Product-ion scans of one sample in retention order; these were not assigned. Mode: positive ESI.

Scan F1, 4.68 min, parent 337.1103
          MZ       Height
     107.058           60
     153.013           47
     185.133           47
     187.004           56
     197.088           44
     249.103           44
     250.108           63
     274.180           65
     276.089           81
     277.015           51
     284.159           49
     289.201           60
     294.101           77
     317.303           53
     335.136           53
     335.183           67
     335.221          100
     335.313           53

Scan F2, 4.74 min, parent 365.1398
          MZ       Height
     164.083           48
     191.140           41
     193.155           41
     223.121           43
     235.128           50
     243.099           43
     253.114           43
     258.133           43
     288.112           39
     298.165          100
     322.113           41
     347.180           37
     363.207           67

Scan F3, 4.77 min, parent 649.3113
          MZ       Height
     124.079            8
     127.076           10
     133.086            8
     144.077            9
     185.093            9
     189.134            9
     215.096           13
     261.131           10
     263.146            8
     284.155            8
     294.892            8
     309.173            9
     310.341            8
     336.180            8
     337.104           30
     338.111           26
     371.986           11
     395.661            9
     399.046            9
     420.145            9
     461.740            8
     512.191            8
     534.122            9
     546.651            9
     549.607            9
     551.300            9
     641.305            9
     649.308          100

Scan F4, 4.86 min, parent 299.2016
          MZ       Height
      91.053            7
     111.123            7
     113.098            7
     114.973            9
     127.113            7
     131.086           13
     139.112            7
     145.100           20
     165.093            7
     165.157            8
     185.137            7
     187.170            8
     195.133            7
     198.018            8
     205.154           11
     208.962            7
     211.148            8
     213.184            7
     221.026            9
     231.093            9
     252.105            8
     265.195            7
     279.193            8
     280.194           10
     280.234            8
     297.153            8
     297.199           19
     299.199          100

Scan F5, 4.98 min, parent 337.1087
          MZ       Height
     157.023           38
     177.130           38
     180.093           42
     199.147           40
     245.067           42
     253.278           52
     266.966           40
     273.093           28
     290.122           44
     320.189           46
     321.250           38
     334.160           40
     335.178           30
     335.221          100

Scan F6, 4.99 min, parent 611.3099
          MZ       Height
     107.085            6
     119.083            6
     122.067            5
     125.094            6
     133.097            6
     145.064            6
     155.100            6
     157.120            5
     160.180            6
     171.032            6
     185.092            6
     193.069            6
     195.033            7
     224.087            6
     303.119            6
     308.176            7
     315.249            6
     316.182            7
     323.174            6
     341.060            6
     380.194            6
     401.201            5
     410.228            7
     430.126            5
     436.246            5
     492.751            6
     557.332            6
     611.303          100

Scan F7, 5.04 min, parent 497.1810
          MZ       Height
      99.045            4
     104.984            4
     106.042            6
     118.098            4
     119.083            4
     121.105            5
     129.996            4
     142.948            4
     165.091            4
     169.085            4
     241.107            5
     251.049            4
     261.110            4
     262.183            4
     307.186            5
     328.150            5
     337.109            7
     355.215            4
     356.149            4
     358.189            4
     381.091            8
     409.218            4
     415.261            4
     479.254            4
     480.284            4
     481.276            5
     483.317            5
     497.179          100

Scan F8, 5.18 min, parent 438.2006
          MZ       Height
     113.075            9
     121.039            8
     122.043            9
     123.082            9
     124.118            7
     155.110           11
     161.110            7
     163.077            7
     201.091            8
     205.143            8
     224.129            7
     244.210            7
     267.119            8
     272.090            8
     303.115           11
     330.835            8
     338.316            8
     340.660            9
     364.193           11
     367.102            8
     394.997            8
     417.277           22
     417.890            8
     418.280           14
     419.281            8
     435.281           17
     436.288           14
     438.197          100

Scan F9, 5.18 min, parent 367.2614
          MZ       Height
      97.064            7
     121.059            7
     129.053            7
     159.076           13
     220.111            8
     236.080            7
     237.212            8
     243.097            5
     244.182            7
     249.106            7
     251.115            7
     252.169            7
     268.265           22
     275.202            4
     307.256            7
     310.225            7
     324.311            7
     330.112            8
     345.144            7
     353.206            7
     359.063            8
     359.187            7
     365.135          100
     365.193           13
     365.239            9
     367.262           17

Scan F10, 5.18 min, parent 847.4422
          MZ       Height
      95.048            7
     107.083            8
     108.093            8
     119.084           16
     135.081           15
     143.091            8
     198.124            7
     245.131            7
     251.169            8
     265.130            8
     295.193            9
     350.208            7
     377.196            7
     415.213           36
     416.209           18
     432.239           11
     433.255           10
     435.277           22
     436.286            8
     437.190          100
     438.193           25
     438.812            8
     469.962            8
     485.957            8
     622.752            8
     768.814            7
     832.375            7
     844.349            7

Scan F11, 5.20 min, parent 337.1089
          MZ       Height
     102.882            7
     207.141            7
     215.128            6
     221.118            9
     238.149            7
     260.990            7
     293.126            7
     295.042            6
     321.272            6
     326.664            6
     335.129            7
     335.221           35
     337.104          100

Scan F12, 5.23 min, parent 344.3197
          MZ       Height
     105.033           31
     113.056           10
     113.134            9
     129.066           14
     130.049           37
     131.055            9
     134.072            8
     147.075           48
     149.142           11
     163.076           69
     164.077           10
     179.178            8
     182.089           10
     185.117           11
     197.194           23
     214.218           10
     278.284           22
     279.287           20
     280.917            8
     291.268            9
     293.079            9
     293.239            8
     308.293          100
     309.298           14
     326.308           18
     327.073           12
     333.655           10
     344.321            8

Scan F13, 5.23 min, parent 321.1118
          MZ       Height
     113.132            5
     143.046            6
     143.062            5
     144.053            5
     151.074            6
     161.057            6
     166.173            6
     187.075            6
     190.932            5
     193.064            7
     196.067            7
     221.230            6
     226.158            6
     244.083            5
     251.112            5
     259.170            4
     263.186            6
     288.191            6
     301.011            5
     305.199            5
     317.690            5
     319.184            4
     319.240            5
     321.108          100

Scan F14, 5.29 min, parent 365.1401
          MZ       Height
     107.087            7
     163.078            6
     164.079            7
     209.103            6
     229.155            7
     243.100            5
     285.226            6
     294.981            6
     311.262            6
     316.225            7
     323.192            6
     363.155            6
     363.181            6
     363.218           11
     365.136          100

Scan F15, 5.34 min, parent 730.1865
          MZ       Height
      93.067            8
     105.034           38
     128.061           10
     149.060           26
     160.993           12
     165.979            8
     175.152            8
     179.002           15
     197.014           15
     215.025           10
     238.134            9
     309.046           12
     312.038            8
     313.029           16
     337.109           15
     357.189            9
     363.166            8
     413.262           11
     416.067           60
     417.065           19
     421.132            9
     434.077          100
     435.078           39
     436.089           11
     438.073           10
     550.274            8
     573.683            9
     726.572           13

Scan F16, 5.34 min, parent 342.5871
          MZ       Height
     105.034          100
     106.036            9
     106.976            5
     120.098            5
     149.059           74
     150.061            6
     150.986            9
     163.074           26
     164.077            9
     164.996            9
     176.961            5
     177.004            8
     195.010           10
     200.981            5
     204.968            6
     209.129            5
     212.984            7
     225.106            6
     239.001           20
     263.024            8
     265.015           13
     267.011           13
     268.020            7
     281.021            8
     282.025            5
     283.026           17
     285.025            6
     340.112           16

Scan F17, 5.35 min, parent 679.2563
          MZ       Height
     107.089            8
     121.044           10
     133.091           11
     141.072           10
     149.059           13
     153.089            9
     171.029           10
     175.096            8
     179.139            8
     233.135            8
     239.002           10
     243.168            8
     265.137            9
     267.178            9
     285.098            9
     314.191            9
     334.095           10
     337.103           46
     338.106           21
     341.200            9
     365.137          100
     366.133           11
     500.701           11
     511.732            9
     512.182            9
     521.770           11
     527.293            9
     659.579            9

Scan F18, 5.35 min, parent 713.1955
          MZ       Height
     105.033           32
     137.091            9
     149.059           19
     149.091            8
     150.064            9
     151.120            7
     160.992           14
     179.001           29
     181.017            8
     197.011           14
     211.100           10
     213.121            8
     217.133            8
     220.989            9
     227.127            9
     252.036           10
     337.102            8
     338.213           12
     371.073            7
     392.189            7
     398.048           11
     399.075          100
     400.076           28
     401.080            9
     410.792            7
     417.084           41
     537.348           10
     610.337            8

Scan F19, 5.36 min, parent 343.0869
          MZ       Height
     105.034          100
     106.035           11
     132.974            7
     149.060           67
     150.064           10
     150.983            5
     151.065            6
     163.075           27
     164.994            6
     177.004            7
     195.017            7
     196.017            7
     208.978            8
     212.988            7
     226.981            8
     228.975            6
     239.001           16
     263.024            6
     265.013           21
     267.013           17
     269.011           11
     283.027           47
     285.028            8
     287.020            9
     325.207            6
     340.103            7
     341.088           14
     343.083           72

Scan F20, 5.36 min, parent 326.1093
          MZ       Height
      96.082            8
     105.035           37
     149.060           20
     163.028            8
     171.105            7
     199.043            8
     209.152            7
     232.162            8
     275.192            7
     280.260            6
     285.276           20
     297.226           10
     303.073           15
     303.296            9
     305.158            8
     307.189            6
     307.266            6
     311.245            7
     312.080            7
     324.058            8
     324.251            5
     326.107          100

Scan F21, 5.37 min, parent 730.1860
          MZ       Height
     101.953            6
     105.034           15
     122.076            6
     136.080            7
     137.142            7
     149.061           35
     150.062           17
     160.990            8
     177.091            6
     179.004           10
     183.118            6
     198.023            6
     216.019            7
     227.127            7
     239.034            6
     243.053            6
     284.967            6
     300.170            6
     313.026           11
     415.215            8
     416.066          100
     417.068           35
     417.208            9
     434.076           65
     435.080           14
     550.680            8
     578.044            7
     628.342            6

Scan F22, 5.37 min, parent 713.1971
          MZ       Height
     149.058           30
     150.061           16
     167.097            8
     179.005            9
     193.158            8
     198.016            8
     215.023           29
     228.174            9
     249.036           15
     285.072           13
     300.294            9
     301.208            8
     334.113           11
     337.098           13
     371.080            8
     385.212           11
     395.812            9
     399.074          100
     400.080           22
     401.074           14
     416.080            8
     417.084           30
     418.084           13
     428.475           10
     451.320            8
     473.282            8
     693.961            9
     711.376           11

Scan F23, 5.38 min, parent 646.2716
          MZ       Height
     105.033           10
     149.059           39
     150.063            8
     315.122           17
     337.105          100

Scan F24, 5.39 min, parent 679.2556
          MZ       Height
      95.086            8
     105.033            8
     107.085           10
     111.046           11
     134.104            9
     153.096            9
     192.076            9
     244.086            9
     254.102            8
     271.026            9
     289.086            9
     293.133            9
     330.022            8
     337.101           92
     338.110           12
     339.111            9
     340.131           10
     353.210            9
     365.135          100
     365.234           13
     366.140           47
     367.152           14
     367.237           10
     497.277           11
     505.334           10
     547.325            8
     573.611            8
     638.007            9

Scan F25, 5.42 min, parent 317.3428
          MZ       Height
     105.034           33
     106.034            6
     147.080            7
     149.059          100
     150.062           32
     151.066            5
     161.130            4
     179.142            4
     205.162            4
     216.167            3
     245.231            6
     264.183            4
     264.237            3
     281.070            3
     299.155            4
     315.150            3

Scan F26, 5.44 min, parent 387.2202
          MZ       Height
      78.038            4
      91.055            9
      92.063            4
     105.069            5
     107.047            5
     107.085            4
     119.084            7
     121.067            4
     121.102            5
     132.054            4
     133.063           12
     135.079            6
     143.105            4
     145.061            4
     147.081           11
     152.057            5
     159.078            5
     160.094            4
     173.098           13
     174.106            4
     175.110            5
     191.106          100
     192.112           15
     237.148           28
     238.152            6
     245.139            7
     247.118            4
     369.206            6

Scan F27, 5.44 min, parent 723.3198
          MZ       Height
     109.063            4
     119.086            4
     121.098            4
     123.113            4
     177.085            4
     195.139            5
     197.138            4
     213.086            4
     225.162            9
     259.079            5
     263.134            5
     293.211            5
     307.238            4
     329.076            5
     337.105          100
     338.107           26
     339.110           10
     339.246            7
     340.264            5
     345.199           10
     357.245            4
     409.195           18
     511.408            4
     543.305            4
     575.589            5
     601.327            4
     645.310           10
     646.323            5

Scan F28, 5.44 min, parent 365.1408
          MZ       Height
      96.089           60
     137.021           47
     160.084           49
     164.114           63
     208.063           53
     237.148           44
     243.091          100
     279.001           49
     299.155           56
     302.071           49
     329.239           42
     349.197           58
     357.700           56
     363.188           72
     363.222           56

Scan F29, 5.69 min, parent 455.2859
          MZ       Height
     104.998            8
     109.000            9
     193.122            8
     205.194            9
     235.161            8
     237.126            8
     237.181            8
     259.169            8
     261.112            8
     266.108           36
     267.168            8
     278.151            9
     280.234            8
     293.215            9
     296.194            8
     305.078           11
     306.221            9
     327.247            8
     343.189            8
     351.143            8
     351.184            8
     361.243           10
     372.216            8
     399.219            9
     404.729            9
     435.070           10
     453.337            8
     455.281          100

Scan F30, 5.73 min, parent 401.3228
          MZ       Height
     113.072            5
     159.076           22
     191.106            5
     225.218            3
     296.295          100
     297.296           26
     298.304            4
     339.299            3
     365.278            3
     383.289           24
     384.288            6
     399.358           10

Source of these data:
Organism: Homo sapiens
Instrument: maXis
Sample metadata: material: skin swab
Dataset: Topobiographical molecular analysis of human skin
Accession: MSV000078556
